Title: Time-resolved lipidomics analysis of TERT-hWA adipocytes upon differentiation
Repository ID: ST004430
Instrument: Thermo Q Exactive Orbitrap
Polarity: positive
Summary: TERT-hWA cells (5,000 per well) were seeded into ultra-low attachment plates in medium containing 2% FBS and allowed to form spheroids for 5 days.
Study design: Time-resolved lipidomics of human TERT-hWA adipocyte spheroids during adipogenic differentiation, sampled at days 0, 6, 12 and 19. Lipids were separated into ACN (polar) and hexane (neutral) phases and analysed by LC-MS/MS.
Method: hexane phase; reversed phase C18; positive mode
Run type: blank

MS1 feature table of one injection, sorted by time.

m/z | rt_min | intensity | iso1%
283.9730 | 12.91 | 3.5e4 | -
804.5908 | 12.95 | 1.9e5 | 46
408.2978 | 12.95 | 1.3e5 | -
618.5446 | 12.95 | 1.0e5 | -
448.3500 | 12.95 | 8.5e4 | -
402.8248 | 12.95 | 8.4e4 | -
752.7917 | 12.95 | 7.8e4 | -
320.3161 | 12.95 | 7.2e4 | -
462.1463 | 12.95 | 7.1e4 | -
402.3582 | 12.95 | 6.5e4 | -
352.2480 | 12.95 | 6.3e4 | -
886.7692 | 12.95 | 6.0e4 | -
432.2810 | 12.95 | 5.8e4 | -
557.4459 | 12.95 | 5.8e4 | -
514.8764 | 12.95 | 5.7e4 | -
489.8766 | 12.95 | 5.7e4 | -
476.9056 | 12.95 | 5.3e4 | -
304.3001 | 12.95 | 5.0e4 | -
253.2162 | 12.95 | 4.8e4 | -
272.9446 | 12.95 | 4.8e4 | -
384.3474 | 12.95 | 4.8e4 | -
332.3313 | 12.95 | 4.7e4 | -
371.8846 | 12.95 | 4.1e4 | -
346.2226 | 12.95 | 3.5e4 | -
408.2304 | 13.00 | 1.0e5 | -
393.2881 | 13.00 | 8.0e4 | -
468.8153 | 13.00 | 7.9e4 | -
1099.9007 | 13.00 | 7.3e4 | -
439.8722 | 13.00 | 6.7e4 | -
454.2933 | 13.00 | 6.7e4 | -
465.3776 | 13.00 | 6.3e4 | -
263.0817 | 13.00 | 6.0e4 | -
560.4235 | 13.00 | 5.7e4 | -
312.2529 | 13.00 | 5.5e4 | -
378.3581 | 13.00 | 5.0e4 | -
400.2332 | 13.00 | 4.9e4 | -
300.2533 | 13.00 | 4.8e4 | -
286.2742 | 13.00 | 4.2e4 | -
363.3101 | 13.00 | 4.1e4 | -
386.1516 | 13.04 | 9.0e4 | -
943.7356 | 13.04 | 8.4e4 | 94
494.8306 | 13.04 | 6.8e4 | -
359.8591 | 13.04 | 5.0e4 | -
284.1860 | 13.04 | 4.2e4 | -
332.9989 | 13.04 | 3.5e4 | -
252.2172 | 13.09 | 5.4e4 | -
272.2223 | 13.09 | 4.9e4 | -
289.1412 | 13.09 | 4.0e4 | -
406.2805 | 13.13 | 1.0e5 | -
599.4646 | 13.18 | 1.8e5 | -
594.5099 | 13.18 | 1.5e5 | -
600.4679 | 13.18 | 1.4e5 | -
717.4509 | 13.18 | 1.4e5 | 63
622.5415 | 13.18 | 9.8e4 | -
615.4372 | 13.18 | 7.9e4 | -
739.4341 | 13.18 | 7.8e4 | -
359.2541 | 13.18 | 5.3e4 | -
258.1702 | 13.18 | 4.2e4 | -
436.8578 | 13.18 | 3.9e4 | -
448.2914 | 13.18 | 3.5e4 | -
738.5465 | 13.22 | 1.3e5 | 57
743.5012 | 13.22 | 1.2e5 | -
766.5789 | 13.22 | 1.2e5 | -
710.5182 | 13.22 | 6.0e4 | -
583.5972 | 13.26 | 9.7e4 | -
567.8910 | 13.26 | 3.3e4 | -
787.8418 | 13.26 | 3.0e4 | -
643.5273 | 13.31 | 2.0e5 | 42
638.5719 | 13.31 | 1.7e5 | 44
652.6722 | 13.31 | 1.7e5 | 54
638.6565 | 13.31 | 1.4e5 | 48
596.6092 | 13.31 | 1.3e5 | -
316.2121 | 13.31 | 3.9e4 | -
624.6414 | 13.36 | 9.4e4 | -
742.7617 | 13.36 | 4.5e4 | -
319.2843 | 13.36 | 3.9e4 | -
381.3409 | 13.36 | 3.6e4 | -
767.6188 | 13.36 | 3.4e4 | -
612.5567 | 13.40 | 1.8e5 | 44
818.1891 | 13.40 | 1.4e5 | -
819.1897 | 13.40 | 1.2e5 | -
820.1875 | 13.40 | 9.8e4 | 58
338.2691 | 13.40 | 3.5e4 | -
278.2692 | 13.40 | 3.5e4 | -
253.1421 | 13.40 | 3.2e4 | -
283.2259 | 13.44 | 3.6e4 | -
326.2687 | 13.44 | 2.7e4 | -
583.4493 | 13.49 | 1.0e5 | -
783.5334 | 13.49 | 5.2e4 | -
322.2227 | 13.49 | 4.7e4 | -
455.3137 | 13.49 | 4.3e4 | -
502.5197 | 13.49 | 3.9e4 | -
406.3295 | 13.49 | 3.7e4 | -
504.8611 | 13.49 | 3.7e4 | -
591.4967 | 13.53 | 1.9e5 | 43
586.5411 | 13.53 | 7.1e4 | -
701.5124 | 13.58 | 1.4e5 | 33
1056.2779 | 13.58 | 6.7e4 | -
385.2351 | 13.58 | 4.1e4 | -
563.3709 | 13.58 | 3.6e4 | -
726.2871 | 13.62 | 1.4e5 | 61
434.7809 | 13.62 | 4.1e4 | -
448.3509 | 13.62 | 3.9e4 | -
415.1865 | 13.62 | 3.1e4 | -
497.2588 | 13.67 | 3.4e4 | -
429.8440 | 13.67 | 3.3e4 | -
337.2350 | 13.71 | 4.2e4 | -
330.3004 | 13.71 | 3.4e4 | -
276.2172 | 13.75 | 4.1e4 | -
708.6144 | 13.80 | 1.1e5 | 44
334.8371 | 13.80 | 3.8e4 | -
699.7965 | 13.80 | 3.4e4 | -
284.1860 | 13.80 | 3.3e4 | -
482.2883 | 13.80 | 3.1e4 | -
329.1575 | 13.80 | 2.9e4 | -
368.2647 | 13.84 | 3.2e4 | -
538.3814 | 13.89 | 1.6e5 | 52
804.5934 | 13.89 | 8.4e4 | -
766.6565 | 13.89 | 8.2e4 | -
813.6012 | 13.89 | 7.1e4 | -
283.1513 | 13.89 | 4.3e4 | -
266.1964 | 13.89 | 4.1e4 | -
324.2373 | 13.89 | 3.7e4 | -
771.6118 | 13.93 | 8.5e4 | 60
668.5831 | 13.93 | 7.3e4 | -
422.2902 | 13.93 | 4.0e4 | -
285.1311 | 13.93 | 3.7e4 | -
480.1581 | 13.93 | 3.6e4 | -
258.2067 | 13.93 | 3.6e4 | -
462.1472 | 13.98 | 4.7e4 | -
468.8904 | 13.98 | 3.7e4 | -
745.5965 | 14.02 | 7.1e4 | -
740.6409 | 14.11 | 7.8e4 | -
783.5319 | 14.11 | 7.6e4 | -
399.1784 | 14.11 | 5.8e4 | -
366.2641 | 14.11 | 3.8e4 | -
272.9439 | 14.11 | 3.8e4 | -
375.2145 | 14.11 | 3.1e4 | -
448.3508 | 14.15 | 4.7e4 | -
393.2874 | 14.15 | 4.7e4 | -
456.2304 | 14.15 | 4.7e4 | -
317.3053 | 14.15 | 3.9e4 | -
464.3741 | 14.20 | 1.8e5 | -
777.5123 | 14.20 | 1.6e5 | 66
648.5075 | 14.20 | 1.1e5 | -
793.4870 | 14.20 | 7.8e4 | -
271.0330 | 14.20 | 7.7e4 | -
273.1388 | 14.20 | 5.8e4 | -
974.8125 | 14.20 | 5.4e4 | -
906.8266 | 14.20 | 4.7e4 | -
513.3715 | 14.20 | 4.7e4 | -
541.4507 | 14.20 | 4.6e4 | -
507.8597 | 14.20 | 4.1e4 | -
497.2592 | 14.20 | 4.0e4 | -
381.3404 | 14.20 | 3.8e4 | -
964.7854 | 14.20 | 3.6e4 | -
317.1940 | 14.20 | 3.6e4 | -
286.2013 | 14.20 | 3.4e4 | -
438.3492 | 14.24 | 5.8e4 | -
305.2525 | 14.24 | 5.2e4 | -
409.2720 | 14.24 | 5.0e4 | -
567.8919 | 14.24 | 4.3e4 | -
259.2055 | 14.24 | 3.7e4 | -
702.5372 | 14.24 | 3.7e4 | -
283.1901 | 14.24 | 3.5e4 | -
544.4736 | 14.29 | 1.8e5 | 41
572.5043 | 14.29 | 9.6e4 | -
565.4038 | 14.29 | 8.1e4 | -
328.3212 | 14.29 | 4.0e4 | -
470.2456 | 14.29 | 3.6e4 | -
504.8600 | 14.29 | 3.5e4 | -
597.4649 | 14.38 | 9.0e4 | -
288.1806 | 14.38 | 4.6e4 | -
896.6197 | 14.42 | 1.1e5 | 64
889.5174 | 14.42 | 8.8e4 | -
851.5609 | 14.42 | 8.4e4 | -
668.5836 | 14.47 | 5.8e4 | -
673.5373 | 14.47 | 4.0e4 | -
489.8770 | 14.47 | 3.9e4 | -
792.5927 | 14.56 | 1.2e5 | 66
352.2334 | 14.56 | 4.1e4 | -
280.1756 | 14.56 | 3.6e4 | -
841.6897 | 14.60 | 1.9e5 | 58
836.7340 | 14.60 | 1.5e5 | 60
482.2878 | 14.60 | 3.3e4 | -
886.7694 | 14.65 | 3.9e4 | -
276.2172 | 14.69 | 3.7e4 | -
810.7173 | 14.74 | 3.8e4 | -
820.7782 | 14.74 | 3.6e4 | -
713.5697 | 14.78 | 1.8e5 | 55
481.2847 | 14.78 | 1.1e5 | -
800.3057 | 14.78 | 7.3e4 | -
839.6738 | 14.78 | 7.0e4 | -
729.5437 | 14.78 | 7.0e4 | 54
815.6746 | 14.78 | 6.6e4 | -
834.7191 | 14.78 | 5.7e4 | -
310.2006 | 14.78 | 3.5e4 | -
265.1426 | 14.78 | 3.3e4 | -
470.3333 | 14.78 | 3.0e4 | -
295.1517 | 14.82 | 3.6e4 | -
787.8417 | 14.82 | 3.3e4 | -
694.7193 | 14.87 | 1.0e5 | 50
631.5545 | 14.87 | 7.8e4 | -
285.2426 | 14.87 | 4.3e4 | -
624.6413 | 14.87 | 4.1e4 | -
606.7874 | 14.91 | 5.4e4 | -
734.6301 | 15.00 | 1.8e5 | 50
619.5279 | 15.00 | 1.6e5 | 39
739.5855 | 15.00 | 1.6e5 | 50
614.5728 | 15.00 | 5.9e4 | -
862.7499 | 15.00 | 4.6e4 | -
849.5466 | 15.05 | 1.1e5 | -
367.2270 | 15.05 | 1.0e5 | -
868.7081 | 15.05 | 4.3e4 | -
772.6454 | 15.09 | 7.5e4 | -
674.7755 | 15.09 | 4.6e4 | -
328.3212 | 15.09 | 3.6e4 | -
600.5364 | 15.13 | 7.3e4 | -
837.7366 | 15.13 | 5.9e4 | -
375.2146 | 15.13 | 3.7e4 | -
572.5050 | 15.18 | 1.7e5 | 36
593.4339 | 15.18 | 1.1e5 | -
529.4625 | 15.18 | 5.7e4 | -
422.2905 | 15.18 | 3.8e4 | -
338.2689 | 15.18 | 3.6e4 | -
417.3777 | 15.22 | 3.7e4 | -
283.2258 | 15.22 | 3.7e4 | -
272.9430 | 15.22 | 3.3e4 | -
497.8315 | 15.22 | 3.3e4 | -
295.1518 | 15.27 | 4.1e4 | -
381.3412 | 15.27 | 3.7e4 | -
293.2097 | 15.27 | 3.5e4 | -
259.2056 | 15.27 | 3.1e4 | -
783.5334 | 15.31 | 1.3e5 | 60
799.5073 | 15.31 | 9.2e4 | -
964.7856 | 15.31 | 4.3e4 | -
371.8849 | 15.40 | 4.0e4 | -
402.3582 | 15.40 | 4.0e4 | -
332.9993 | 15.40 | 3.9e4 | -
324.2373 | 15.40 | 3.3e4 | -
677.5127 | 15.45 | 1.0e5 | -
862.7501 | 15.49 | 9.8e4 | -
332.0058 | 15.49 | 3.9e4 | -
276.2173 | 15.49 | 3.7e4 | -
488.9561 | 15.49 | 3.5e4 | -
352.2335 | 15.53 | 4.1e4 | -
838.7492 | 15.53 | 4.1e4 | -
283.1902 | 15.53 | 3.7e4 | -
489.3947 | 15.58 | 1.1e5 | -
490.4012 | 15.58 | 8.5e4 | -
696.6153 | 15.58 | 8.4e4 | 44
701.5701 | 15.58 | 7.1e4 | -
506.4212 | 15.58 | 5.8e4 | -
305.2456 | 15.58 | 3.8e4 | -
482.2881 | 15.58 | 3.4e4 | -
283.1754 | 15.62 | 4.2e4 | -
258.2067 | 15.62 | 3.7e4 | -
890.7821 | 15.62 | 3.7e4 | -
742.7628 | 15.62 | 3.2e4 | -
826.6566 | 15.67 | 1.4e5 | 68
819.5550 | 15.67 | 1.2e5 | -
304.3002 | 15.67 | 4.1e4 | -
326.3420 | 15.67 | 3.5e4 | -
789.5800 | 15.71 | 1.2e5 | 51
481.3320 | 15.71 | 1.1e5 | -
385.1540 | 15.71 | 3.9e4 | -
702.4131 | 15.71 | 3.8e4 | -
460.3064 | 15.71 | 3.7e4 | -
325.1993 | 15.71 | 3.4e4 | -
845.8002 | 15.76 | 4.4e4 | -
278.2692 | 15.76 | 3.5e4 | -
421.8891 | 15.76 | 3.3e4 | -
864.7654 | 15.80 | 1.7e5 | 68
885.6944 | 15.80 | 6.0e4 | -
332.8401 | 15.80 | 3.9e4 | -
560.4237 | 15.80 | 3.6e4 | -
806.6093 | 15.84 | 7.7e4 | -
541.4511 | 15.84 | 4.5e4 | -
362.7593 | 15.84 | 4.0e4 | -
572.4356 | 15.84 | 3.8e4 | -
420.9686 | 15.84 | 3.3e4 | -
859.6796 | 15.89 | 7.2e4 | -
888.7662 | 15.89 | 5.3e4 | -
293.2097 | 15.89 | 3.7e4 | -
258.1704 | 15.93 | 4.2e4 | -
329.1576 | 15.93 | 3.8e4 | -
783.5914 | 15.98 | 1.2e5 | 57
790.6923 | 15.98 | 6.3e4 | -
316.2121 | 15.98 | 4.1e4 | -
402.3582 | 15.98 | 3.8e4 | -
338.2690 | 15.98 | 3.7e4 | -
317.1940 | 15.98 | 3.5e4 | -
740.7660 | 15.98 | 3.5e4 | -
895.7329 | 15.98 | 3.5e4 | -
834.6411 | 16.02 | 1.0e5 | -
470.2462 | 16.02 | 3.5e4 | -
890.7822 | 16.07 | 4.1e4 | -
257.0998 | 16.07 | 4.1e4 | -
286.2016 | 16.07 | 4.0e4 | -
763.6649 | 16.11 | 1.8e5 | -
867.7057 | 16.11 | 1.3e5 | 63
841.6899 | 16.11 | 9.9e4 | 57
863.7534 | 16.11 | 6.1e4 | -
295.1518 | 16.11 | 4.1e4 | -
738.6595 | 16.16 | 1.8e5 | 48
269.0745 | 16.16 | 5.6e4 | -
692.6196 | 16.20 | 1.4e5 | 47
545.4575 | 16.20 | 7.1e4 | -
271.1888 | 16.20 | 3.3e4 | -
685.5174 | 16.25 | 1.6e5 | 51
788.6766 | 16.25 | 6.0e4 | -
422.2904 | 16.25 | 3.3e4 | -
381.3411 | 16.30 | 4.0e4 | -
429.8439 | 16.30 | 3.8e4 | -
326.2688 | 16.30 | 3.3e4 | -
764.6762 | 16.34 | 1.1e5 | -
647.5592 | 16.38 | 1.6e5 | 39
642.6041 | 16.38 | 9.2e4 | -
406.3295 | 16.38 | 3.7e4 | -
276.2173 | 16.38 | 3.6e4 | -
332.0059 | 16.38 | 3.5e4 | -
319.2845 | 16.38 | 3.5e4 | -
262.0506 | 16.38 | 3.4e4 | -
394.3016 | 16.43 | 6.2e4 | -
429.2614 | 16.43 | 4.7e4 | -
359.2543 | 16.43 | 3.7e4 | -
389.3462 | 16.43 | 3.7e4 | -
289.1778 | 16.43 | 3.0e4 | -
684.6145 | 16.48 | 1.8e5 | 45
689.5698 | 16.48 | 1.4e5 | 48
583.5977 | 16.48 | 3.4e4 | -
436.8711 | 16.52 | 3.1e4 | -
352.9835 | 16.52 | 3.1e4 | -
329.1575 | 16.56 | 4.1e4 | -
775.2729 | 16.56 | 3.8e4 | -
563.3709 | 16.56 | 3.6e4 | -
895.7350 | 16.61 | 5.3e4 | -
400.9031 | 16.61 | 4.0e4 | -
582.8636 | 16.61 | 3.3e4 | -
682.4876 | 16.61 | 3.2e4 | -
334.8371 | 16.65 | 4.4e4 | -
724.6460 | 16.70 | 1.7e5 | 42
729.6015 | 16.70 | 1.2e5 | 56
964.7864 | 16.70 | 4.0e4 | -
338.2691 | 16.70 | 4.0e4 | -
920.3127 | 16.74 | 1.6e5 | 87
429.8438 | 16.74 | 3.5e4 | -
732.6180 | 16.79 | 1.3e5 | -
897.7534 | 16.79 | 6.9e4 | 62
870.7252 | 16.79 | 6.7e4 | -
865.7697 | 16.79 | 5.4e4 | -
362.7594 | 16.79 | 4.6e4 | -
259.2055 | 16.79 | 3.8e4 | -
271.2272 | 16.79 | 3.6e4 | -
421.8891 | 16.79 | 3.4e4 | -
285.1312 | 16.83 | 4.7e4 | -
892.7970 | 16.88 | 6.5e4 | 66
289.1414 | 16.88 | 3.9e4 | -
871.7358 | 16.92 | 1.7e5 | 69
866.7809 | 16.92 | 1.5e5 | 43
699.5963 | 16.92 | 9.3e4 | -
930.6112 | 16.92 | 7.7e4 | -
721.5782 | 16.92 | 7.7e4 | -
299.2583 | 16.92 | 4.0e4 | -
274.1644 | 16.92 | 3.8e4 | -
288.2253 | 16.92 | 3.8e4 | -
1010.7606 | 16.97 | 1.8e5 | 79
982.7294 | 16.97 | 1.7e5 | -
750.6372 | 16.97 | 1.1e5 | -
996.7479 | 16.97 | 1.1e5 | 89
968.7167 | 16.97 | 8.1e4 | -
969.7174 | 16.97 | 8.0e4 | -
1042.7517 | 16.97 | 6.9e4 | -
946.5845 | 16.97 | 6.3e4 | -
909.6394 | 16.97 | 5.8e4 | -
393.2876 | 16.97 | 4.3e4 | -
375.2144 | 16.97 | 3.9e4 | -
371.1629 | 16.97 | 3.7e4 | -
278.2693 | 16.97 | 3.6e4 | -
338.3419 | 16.97 | 3.2e4 | -
272.2224 | 17.01 | 4.8e4 | -
439.8723 | 17.01 | 4.7e4 | -
666.6881 | 17.01 | 4.0e4 | -
293.2099 | 17.01 | 3.7e4 | -
400.2335 | 17.06 | 4.5e4 | -
317.3053 | 17.06 | 4.3e4 | -
735.6294 | 17.10 | 1.8e5 | 47
733.6136 | 17.10 | 6.1e4 | -
890.7817 | 17.10 | 4.7e4 | -
258.2068 | 17.10 | 3.3e4 | -
929.6065 | 17.15 | 1.1e5 | -
924.6510 | 17.15 | 8.0e4 | 69
871.6803 | 17.15 | 7.2e4 | -
866.7248 | 17.15 | 6.5e4 | -
283.1755 | 17.15 | 3.7e4 | -
793.7091 | 17.23 | 1.3e5 | -
304.3002 | 17.23 | 4.3e4 | -
400.9030 | 17.23 | 4.1e4 | -
759.5906 | 17.28 | 1.5e5 | 46
740.7657 | 17.28 | 3.8e4 | -
